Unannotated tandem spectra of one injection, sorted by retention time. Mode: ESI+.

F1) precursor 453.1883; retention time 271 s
# peak_mz	I(rel)
123.1134	10
162.9914	10
163.1349	12
167.0944	12
183.0973	11
187.0891	10
206.1945	10
217.1065	10
255.1592	25
291.1681	12
313.2542	14
317.2005	19
331.1492	24
450.2549	14
450.3476	17
451.2502	12
451.2964	44
453.1878	1000

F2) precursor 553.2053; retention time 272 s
# peak_mz	I(rel)
89.0552	16
133.0828	22
149.0543	9
155.0956	10
177.1115	18
188.1016	10
333.0955	39
388.3067	43
389.3105	14
431.1658	31
432.1728	15
550.3351	18
550.6400	12
550.8193	10
551.3214	135
551.5688	23
551.6566	78
553.2053	1000

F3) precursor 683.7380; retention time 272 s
# peak_mz	I(rel)
89.0545	60
133.0817	77
166.0899	86
177.1093	77
188.1010	72
221.1392	53
232.1282	49
337.1035	54
338.1071	87
365.1386	149
366.1425	212
367.1396	67
680.4563	64
681.3929	120
681.4580	45
681.7404	162
682.0824	182
683.7350	1000

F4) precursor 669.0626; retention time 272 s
# peak_mz	I(rel)
89.0540	77
124.0771	31
133.0825	124
166.0890	47
177.1108	65
188.1049	31
221.1365	47
232.1287	28
247.2033	29
291.2298	27
407.2062	37
451.2327	43
661.3953	28
661.7293	25
666.7177	122
667.0690	210
667.4018	198
669.0594	1000

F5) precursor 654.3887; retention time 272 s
# peak_mz	I(rel)
89.0546	111
133.0821	165
144.0740	43
166.0892	59
177.1113	100
188.0997	50
221.1380	56
247.2032	50
311.2035	39
335.1683	63
337.1066	43
407.2030	39
646.7271	42
647.0679	49
652.0454	128
652.3908	253
652.7269	202
654.3839	1000

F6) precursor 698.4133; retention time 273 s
# peak_mz	I(rel)
133.0840	92
144.0723	67
163.0754	245
177.1122	116
210.1179	123
247.2054	75
335.1705	78
343.1559	143
353.1796	105
399.1783	65
677.3159	98
695.3217	267
695.4337	79
696.0652	143
696.3281	111
696.4106	263
696.7452	260
698.4113	1000

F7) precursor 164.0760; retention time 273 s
# peak_mz	I(rel)
105.0288	1000
106.0321	91
164.0759	351

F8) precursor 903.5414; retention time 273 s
# peak_mz	I(rel)
89.0535	8
133.0818	29
175.0959	11
177.1085	23
221.1368	16
232.1340	9
247.2048	13
265.1638	12
291.2318	17
407.2018	7
860.4844	13
860.9785	13
861.4863	7
899.5978	9
900.5317	37
901.0555	91
901.5618	106
903.5388	1000

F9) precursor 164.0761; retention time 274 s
# peak_mz	I(rel)
105.0290	1000
106.0325	85
164.0761	361

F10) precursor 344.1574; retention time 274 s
# peak_mz	I(rel)
105.0289	146
163.0729	1000
164.0760	104

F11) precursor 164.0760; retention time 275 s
# peak_mz	I(rel)
105.0288	1000
106.0323	89
164.0761	371

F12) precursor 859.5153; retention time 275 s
# peak_mz	I(rel)
89.0536	25
133.0814	53
177.1106	43
221.1359	28
247.2050	22
265.1642	24
291.2324	33
335.2560	13
451.2260	13
826.5090	27
827.0082	23
827.5084	19
848.5229	15
855.5759	15
856.5065	38
857.0341	173
857.5349	175
859.5133	1000

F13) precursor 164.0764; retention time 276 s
# peak_mz	I(rel)
105.0288	1000
106.0322	110
164.0764	392

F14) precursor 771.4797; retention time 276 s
# peak_mz	I(rel)
87.0387	179
89.0548	402
124.0770	114
133.0828	742
155.0966	192
165.0881	132
175.0928	112
177.1102	651
199.1250	231
221.1373	397
243.1516	198
247.2050	203
265.1655	269
291.2314	326
292.2347	107
768.4541	331
768.9774	1000
769.4819	814

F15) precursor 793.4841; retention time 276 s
# peak_mz	I(rel)
87.0391	19
89.0546	49
124.0759	24
133.0827	100
155.0972	18
165.0881	19
177.1104	62
199.1244	24
221.1372	49
243.1505	16
247.2052	22
265.1638	26
291.2323	46
760.9678	19
790.4620	56
790.9928	143
791.4922	133
793.4731	1000

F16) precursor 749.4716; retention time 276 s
# peak_mz	I(rel)
87.0394	179
89.0545	593
133.0829	1000
155.0961	262
165.0895	170
175.0937	178
177.1097	747
199.1246	295
221.1366	441
243.1517	304
247.2045	330
265.1634	312
291.2312	424
335.2602	148
746.4395	345
746.9666	944
747.4712	710
747.9705	375

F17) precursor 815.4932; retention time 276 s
# peak_mz	I(rel)
89.0544	42
133.0820	85
166.0885	25
175.0952	20
177.1105	61
188.1003	26
221.1365	36
243.1514	29
247.2043	22
265.1626	26
291.2315	47
451.2300	19
782.4780	28
782.9814	26
812.4771	53
813.0046	176
813.5065	160
815.4864	1000

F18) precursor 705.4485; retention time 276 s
# peak_mz	I(rel)
365.1363	1000
366.1397	198

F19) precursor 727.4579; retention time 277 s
# peak_mz	I(rel)
87.0391	161
89.0545	569
124.0771	134
133.0825	1000
155.0965	208
165.0892	163
175.0945	179
177.1102	852
199.1241	277
221.1371	520
243.1500	287
247.2064	301
265.1642	274
291.2317	455
335.2555	133
724.4245	465
724.9548	934
725.4580	707

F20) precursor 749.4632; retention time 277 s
# peak_mz	I(rel)
87.0376	135
89.0545	315
124.0767	136
127.1443	122
133.0826	798
155.0959	161
165.0895	129
177.1097	641
199.1245	194
221.1365	276
243.1513	241
247.2040	312
265.1651	188
291.2327	442
309.1891	125
746.4344	447
746.9683	1000
747.4703	806

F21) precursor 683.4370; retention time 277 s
# peak_mz	I(rel)
87.0392	150
89.0545	394
124.0752	141
131.0659	145
133.0824	1000
146.0908	170
155.0963	435
165.0888	147
177.1103	866
199.1241	391
221.1364	508
243.1506	316
247.2048	249
265.1648	237
291.2317	454
680.3983	313
680.9219	429
681.4310	421

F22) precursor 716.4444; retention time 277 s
# peak_mz	I(rel)
87.0386	228
89.0545	625
133.0827	1000
144.0731	337
166.0890	458
177.1096	616
188.1017	374
210.1154	482
232.1293	413
247.2041	225
254.1418	351
276.1562	316
291.2318	534
333.2161	304
451.2299	260
713.4084	311
713.9133	397
716.4412	731

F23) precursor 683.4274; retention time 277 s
# peak_mz	I(rel)
87.0384	130
89.0546	462
131.0675	140
133.0827	844
155.0959	223
165.0880	174
175.0947	151
177.1098	881
199.1236	389
221.1371	478
243.1509	360
247.2050	194
265.1645	292
291.2317	406
672.4164	148
680.3979	327
680.9283	1000
681.4308	702

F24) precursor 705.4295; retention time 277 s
# peak_mz	I(rel)
89.0543	51
133.0822	85
177.1099	68
199.1245	34
221.1374	46
243.1507	23
247.2044	27
265.1638	20
291.2318	43
365.1370	622
366.1399	128
702.4118	40
702.9429	123
703.4428	117
705.4214	1000

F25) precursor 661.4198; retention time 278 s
# peak_mz	I(rel)
89.0548	551
121.0602	174
124.0762	150
133.0819	1000
155.0964	363
175.0932	155
177.1100	768
199.1234	401
221.1370	546
243.1506	260
247.2062	325
265.1649	194
291.2332	373
335.2584	149
365.1356	188
658.3837	372
658.9141	640
659.4172	657

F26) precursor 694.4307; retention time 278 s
# peak_mz	I(rel)
89.0547	593
133.0823	1000
144.0722	311
166.0886	453
177.1095	522
188.1020	472
210.1145	240
221.1358	258
232.1274	449
247.2054	393
276.1541	237
291.2311	512
311.2018	222
333.2158	299
451.2333	254
691.4004	463
691.9018	305
694.4376	535

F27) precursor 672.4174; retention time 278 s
# peak_mz	I(rel)
89.0548	784
133.0828	1000
144.0750	292
166.0881	548
177.1098	668
188.1011	473
210.1151	325
221.1379	259
232.1292	356
247.2045	256
254.1424	385
276.1543	266
291.2309	532
311.2021	354
333.2151	340
407.2054	258
669.3831	394
672.4176	450

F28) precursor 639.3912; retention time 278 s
# peak_mz	I(rel)
89.0545	57
121.0610	16
124.0773	19
133.0823	81
155.0966	28
165.0878	17
177.1098	74
199.1241	39
221.1377	40
243.1510	18
247.2062	21
265.1634	17
291.2322	33
628.3925	17
636.3730	45
636.9028	77
637.4046	67
639.3828	1000

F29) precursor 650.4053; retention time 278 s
# peak_mz	I(rel)
89.0546	601
133.0826	1000
144.0744	271
166.0873	468
177.1095	564
184.0714	396
188.1021	325
210.1152	370
232.1294	250
247.2057	299
254.1422	303
291.2326	517
311.2009	268
355.2325	222
407.2039	376
451.2318	361
647.3745	299
647.8712	438

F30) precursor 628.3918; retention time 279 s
# peak_mz	I(rel)
89.0540	761
133.0821	1000
144.0752	274
166.0876	530
177.1094	528
188.1015	427
210.1154	383
232.1290	368
247.2049	276
254.1427	302
291.2335	436
311.2030	212
333.2153	253
407.2034	215
451.2292	339
625.3572	321
625.8577	242
628.3889	245

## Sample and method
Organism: Homo sapiens
MS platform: maXis
Clinical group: healthy
Material: skin
Data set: DrugMetabolism
